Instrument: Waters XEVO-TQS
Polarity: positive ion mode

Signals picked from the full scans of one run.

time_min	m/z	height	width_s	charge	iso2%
8.50	128.214	3.7e6	11	-	-
8.50	226.974	3.7e6	6	-	-
8.50	87.635	3.4e6	18	-	-
8.50	144.984	3.0e6	13	-	-
8.52	101.908	2.9e6	7	-	-
8.52	123.798	2.8e6	8	-	-
8.52	193.307	2.8e6	7	-	-
8.52	190.939	2.6e6	8	-	-
8.54	218.846	3.8e6	14	-	-
8.54	123.670	3.4e6	16	-	-
8.54	142.551	3.4e6	13	-	-
8.54	140.375	3.3e6	21	-	-
8.54	110.485	3.0e6	7	-	-
8.54	198.940	2.9e6	13	-	-
8.54	87.891	2.7e6	15	-	-
8.56	282.659	3.5e6	18	-	-
8.56	301.284	3.3e6	9	-	-
8.56	177.754	2.6e6	9	-	-
8.57	164.377	3.7e6	30	-	-
8.57	144.664	3.2e6	15	-	-
8.57	84.947	3.0e6	9	-	-
8.59	123.862	4.0e6	23	-	-
8.59	198.876	3.2e6	8	-	-
8.59	99.732	3.0e6	11	-	-
8.59	134.039	2.9e6	6	-	-
8.61	159.897	3.7e6	16	-	-
8.62	218.782	2.9e6	10	-	-
8.62	133.015	2.5e6	10	-	-
8.64	159.257	3.7e6	29	-	-
8.64	127.638	3.3e6	17	-	-
8.64	179.098	3.0e6	6	-	-
8.64	127.766	3.0e6	10	-	-
8.64	130.006	2.8e6	13	-	-
8.66	218.910	4.0e6	24	-	-
8.66	144.600	3.1e6	14	-	-
8.66	97.620	3.1e6	12	-	-
8.67	117.461	3.9e6	5	-	-
8.67	115.989	3.8e6	36	-	-
8.67	116.053	3.6e6	14	-	-
8.67	118.934	3.4e6	8	-	-
8.67	144.152	3.0e6	10	-	-
8.67	147.992	2.9e6	13	-	-
8.67	121.302	2.8e6	9	-	-
8.69	143.960	3.9e6	14	-	-
8.69	180.378	3.5e6	33	-	-
8.69	142.807	3.2e6	8	-	-
8.71	282.723	4.0e6	39	-	-
8.71	149.912	4.0e6	15	-	-
8.71	150.040	3.9e6	31	-	-
8.71	95.380	3.7e6	16	-	-
8.71	60.497	3.5e6	5	-	-
8.71	123.670	3.5e6	10	-	-
8.71	87.763	2.7e6	11	-	-
8.71	144.792	2.5e6	10	-	-
8.72	117.717	3.4e6	9	-	-
8.72	184.283	3.2e6	12	-	-
8.72	190.875	3.0e6	19	-	-
8.72	190.747	3.0e6	14	-	-
8.74	218.717	4.0e6	25	-	-
8.74	150.104	3.7e6	13	-	-
8.74	176.474	3.4e6	21	-	-
8.74	115.797	3.4e6	25	-	-
8.74	144.728	3.1e6	13	-	-
8.74	145.112	3.1e6	32	-	-
8.76	104.020	3.9e6	19	-	-
8.76	110.485	3.8e6	5	-	-
8.76	141.015	3.0e6	10	-	-
8.76	140.951	2.6e6	12	-	-
8.77	199.388	4.0e6	36	-	-
8.77	164.313	3.3e6	17	-	-
8.77	193.628	3.0e6	9	-	-
8.77	300.388	2.4e6	13	-	-
8.79	117.653	3.4e6	21	-	-
8.79	133.719	2.9e6	8	-	-
8.79	143.255	2.7e6	7	-	-
8.81	199.004	4.0e6	25	-	-
8.81	191.067	3.8e6	27	-	-
8.81	142.487	3.6e6	11	-	-
8.81	282.659	3.3e6	17	-	-
8.81	148.056	3.3e6	10	-	-
8.81	101.972	3.3e6	9	-	-
8.81	115.733	3.2e6	6	-	-
8.81	104.084	2.9e6	23	-	-
8.81	149.528	2.7e6	5	-	-
8.82	119.062	3.4e6	26	-	-
8.84	133.591	3.4e6	12	-	-
8.84	118.998	3.4e6	27	-	-
8.84	99.860	2.5e6	11	-	-
8.87	301.284	3.4e6	15	-	-
8.87	102.164	3.3e6	32	-	-
8.87	111.317	3.0e6	16	-	-
8.87	133.783	2.5e6	13	-	-
8.89	142.871	4.0e6	63	-	-
8.89	149.720	3.7e6	9	-	-
8.89	176.410	2.6e6	9	-	-
8.91	134.743	3.0e6	8	-	-
8.92	97.620	3.8e6	19	-	-
8.92	144.152	3.8e6	7	-	-
8.92	99.924	3.4e6	9	-	-
8.92	193.691	3.3e6	23	-	-
8.92	149.912	3.3e6	12	-	-
8.92	133.975	3.1e6	15	-	-
8.92	147.864	3.0e6	14	-	-
8.92	88.083	2.8e6	8	-	-
8.94	193.820	3.1e6	11	-	-
8.96	98.132	3.9e6	10	-	-
8.96	184.283	3.8e6	8	-	-
8.96	159.257	3.7e6	11	-	-
8.96	117.461	3.0e6	14	-	-
8.96	193.948	3.0e6	35	-	-
8.97	144.600	4.0e6	7	-	-
8.97	198.812	3.3e6	7	-	-
8.97	133.847	3.0e6	6	-	-
8.97	128.086	2.9e6	16	-	-
8.99	283.043	3.8e6	32	-	-
8.99	115.925	3.6e6	20	-	-
9.01	143.703	3.4e6	18	-	-
9.01	102.100	3.2e6	5	-	-
9.01	118.742	3.2e6	13	-	-
9.01	115.861	3.1e6	4	-	-
9.01	87.827	2.6e6	11	-	-
9.02	162.329	3.1e6	17	-	-
9.02	143.896	3.0e6	11	-	-
9.04	144.856	3.5e6	7	-	-
9.04	123.990	3.1e6	5	-	-
9.06	117.717	3.4e6	21	-	-
9.06	178.010	3.1e6	7	-	-
9.06	198.684	2.6e6	16	-	-
9.06	144.536	2.6e6	5	-	-
9.07	142.551	3.6e6	32	-	-
9.07	178.970	3.5e6	11	-	-
9.07	190.939	3.0e6	22	-	-
9.07	144.920	3.0e6	23	-	-
9.07	282.595	3.0e6	8	-	-
9.07	61.265	2.8e6	6	-	-
9.09	87.955	3.7e6	19	-	-
9.09	149.272	3.6e6	20	-	-
9.09	193.307	3.6e6	15	-	-
9.09	128.022	3.5e6	23	-	-
9.09	218.910	3.1e6	11	-	-
9.09	190.747	2.6e6	12	-	-
9.11	124.054	3.5e6	15	-	-
9.11	134.615	3.3e6	9	-	-
9.11	96.340	3.1e6	6	-	-
9.12	98.132	3.2e6	10	-	-
9.12	198.812	3.0e6	12	-	-
9.14	130.006	3.9e6	8	-	-
9.14	101.908	3.5e6	22	-	-
9.14	145.112	3.5e6	12	-	-
9.14	133.783	2.6e6	8	-	-
9.16	133.911	3.4e6	6	-	-
9.17	142.615	3.9e6	64	-	-
9.17	283.043	3.8e6	20	-	-
9.17	191.131	3.7e6	12	-	-
9.17	129.942	3.6e6	11	-	-
9.17	110.485	3.5e6	18	-	-
9.17	123.926	3.4e6	31	-	-
9.17	194.012	3.3e6	9	-	-
9.17	123.798	3.2e6	10	-	-
9.17	134.103	2.9e6	8	-	-
9.17	115.733	2.8e6	9	-	-
9.19	199.388	4.0e6	17	-	-
9.19	282.979	3.7e6	27	-	-
9.19	127.830	2.9e6	17	-	-
9.19	148.120	2.7e6	8	-	-
9.19	117.589	2.7e6	8	-	-
9.19	149.848	2.7e6	8	-	-
9.19	112.853	2.5e6	7	-	-
9.21	134.039	3.7e6	6	-	-
9.21	99.668	3.4e6	8	-	-
9.22	87.635	3.3e6	11	-	-
9.22	282.595	2.9e6	10	-	-
9.22	199.132	2.8e6	8	-	-
9.22	144.728	2.8e6	23	-	-
9.22	143.960	2.6e6	18	-	-
9.22	147.736	2.6e6	6	-	-
9.24	128.086	3.7e6	13	-	-
9.24	143.127	3.5e6	16	-	-
9.24	194.140	2.9e6	6	-	-
9.26	133.847	3.8e6	10	-	-
9.26	218.846	3.8e6	18	-	-
9.26	190.811	3.7e6	12	-	-
9.26	219.102	3.6e6	11	-	-
9.26	129.878	3.4e6	16	-	-
9.26	184.283	3.1e6	6	-	-
9.26	226.782	2.7e6	9	-	-
9.27	123.862	3.7e6	13	-	-
9.27	97.748	3.7e6	27	-	-
9.27	199.004	3.6e6	5	-	-
9.29	115.861	3.6e6	15	-	-
9.29	101.780	3.4e6	8	-	-
9.29	227.102	3.3e6	7	-	-
9.29	101.844	2.8e6	8	-	-
9.31	98.004	4.0e6	7	-	-
9.31	219.038	3.6e6	8	-	-
9.31	127.638	3.4e6	13	-	-
9.31	218.910	3.3e6	36	-	-
9.32	118.998	3.1e6	5	-	-
9.32	123.990	2.8e6	11	-	-
9.32	55.696	2.7e6	10	-	-
9.34	282.787	3.9e6	33	-	-
9.36	198.620	3.1e6	5	-	-
9.36	140.887	3.0e6	13	-	-
9.37	118.165	3.8e6	25	-	-
9.37	226.974	3.5e6	12	-	-
9.37	111.317	3.5e6	14	-	-
9.37	124.118	3.0e6	21	-	-
9.37	103.828	3.0e6	8	-	-
9.37	118.806	3.0e6	17	-	-
9.37	102.036	2.9e6	13	-	-
9.37	101.972	2.9e6	12	-	-
9.37	103.956	2.7e6	11	-	-
9.39	98.132	3.5e6	6	-	-
9.39	193.307	3.4e6	9	-	-
9.39	134.039	3.0e6	8	-	-
9.39	159.705	2.6e6	14	-	-
9.41	127.702	3.9e6	26	-	-
9.41	198.812	3.5e6	6	-	-
9.41	123.734	3.4e6	9	-	-
9.41	144.600	3.3e6	27	-	-
9.41	87.763	3.2e6	10	-	-
9.41	145.176	3.2e6	5	-	-
9.42	115.925	3.4e6	31	-	-
9.44	199.068	3.6e6	12	-	-
9.44	183.451	3.5e6	81	-	-
9.44	162.329	2.8e6	9	-	-
9.44	117.461	2.7e6	12	-	-
9.46	198.876	3.7e6	14	-	-
9.46	142.551	3.0e6	7	-	-
9.46	102.100	2.7e6	10	-	-
9.47	88.083	2.5e6	7	-	-
9.49	145.048	3.8e6	12	-	-
9.49	60.497	3.7e6	10	-	-
9.49	115.797	3.7e6	4	-	-
9.49	99.924	3.0e6	11	-	-
9.49	118.934	2.8e6	26	-	-
9.49	200.284	2.6e6	10	-	-
9.51	190.875	3.2e6	15	-	-
9.51	106.197	2.7e6	7	-	-
9.52	133.911	3.8e6	4	-	-
9.52	98.068	3.8e6	98	-	-
9.52	282.595	3.5e6	17	-	-
9.52	128.150	3.3e6	21	-	-
9.52	123.990	3.3e6	7	-	-
9.52	98.324	3.2e6	13	-	-
9.52	143.191	2.8e6	11	-	-
9.54	191.003	3.5e6	18	-	-
9.54	118.870	3.3e6	10	-	-
9.54	227.038	3.1e6	13	-	-
9.54	103.764	3.0e6	9	-	-
9.54	193.307	2.7e6	8	-	-
9.54	144.024	2.5e6	6	-	-
9.56	87.891	3.8e6	7	-	-
9.56	193.755	3.2e6	11	-	-
9.56	156.953	2.5e6	9	-	-
9.57	127.638	3.6e6	10	-	-
9.57	165.273	3.3e6	6	-	-
9.61	193.820	3.5e6	12	-	-
9.61	160.409	3.4e6	22	-	-
9.61	133.975	3.3e6	7	-	-
9.61	149.720	3.3e6	12	-	-
9.61	191.131	3.1e6	16	-	-
9.62	193.884	3.7e6	8	-	-
9.62	130.006	3.6e6	9	-	-
9.62	127.702	2.8e6	9	-	-
9.64	149.848	3.7e6	21	-	-
9.64	283.043	3.6e6	11	-	-
9.64	134.103	3.2e6	15	-	-
9.64	140.759	2.4e6	9	-	-
9.66	190.747	3.4e6	23	-	-
9.66	116.053	3.3e6	5	-	-
9.66	145.048	3.2e6	12	-	-
9.66	218.782	3.0e6	6	-	-
9.66	145.176	2.7e6	10	-	-
9.67	198.940	3.7e6	22	-	-
9.67	118.998	3.4e6	17	-	-
9.67	123.990	3.2e6	10	-	-
9.67	199.324	3.1e6	9	-	-
9.69	301.284	3.1e6	6	-	-
9.71	150.104	3.1e6	11	-	-
9.72	193.628	3.6e6	18	-	-
9.72	164.313	3.1e6	6	-	-
9.74	144.728	3.7e6	21	-	-
9.74	149.272	3.6e6	6	-	-
9.74	193.948	3.6e6	14	-	-
9.74	127.702	3.3e6	8	-	-
9.74	133.911	3.0e6	7	-	-
9.76	134.743	3.6e6	7	-	-
9.76	300.452	3.4e6	12	-	-
9.76	194.140	2.7e6	6	-	-
9.77	118.037	3.9e6	50	-	-
9.77	282.787	3.6e6	20	-	-
9.77	102.036	3.4e6	18	-	-
9.77	95.380	3.4e6	5	-	-
9.77	101.908	3.3e6	24	-	-
9.77	74.322	2.9e6	9	-	-
9.77	198.748	2.7e6	6	-	-
9.77	118.613	2.2e6	6	-	-
9.79	200.220	3.6e6	15	-	-
9.79	98.196	3.5e6	14	-	-
9.79	141.079	3.2e6	13	-	-
9.79	178.906	3.2e6	14	-	-
9.79	283.107	3.0e6	25	-	-
9.79	111.317	2.9e6	8	-	-
9.79	124.182	2.8e6	6	-	-
9.81	159.257	3.2e6	37	-	-
9.81	96.404	3.0e6	5	-	-
9.81	199.068	2.8e6	9	-	-
9.81	97.748	2.7e6	10	-	-
9.82	198.812	4.0e6	19	-	-
9.82	140.375	3.8e6	12	-	-
9.82	219.038	3.8e6	24	-	-
9.82	190.875	3.0e6	14	-	-
9.82	129.878	2.5e6	7	-	-
9.84	118.165	3.7e6	17	-	-
9.84	178.650	2.8e6	9	-	-
9.86	118.870	2.8e6	10	-	-
9.89	140.759	2.6e6	6	-	-
9.93	128.214	3.8e6	8	-	-
9.93	149.912	3.2e6	5	-	-
9.94	193.307	3.2e6	9	-	-
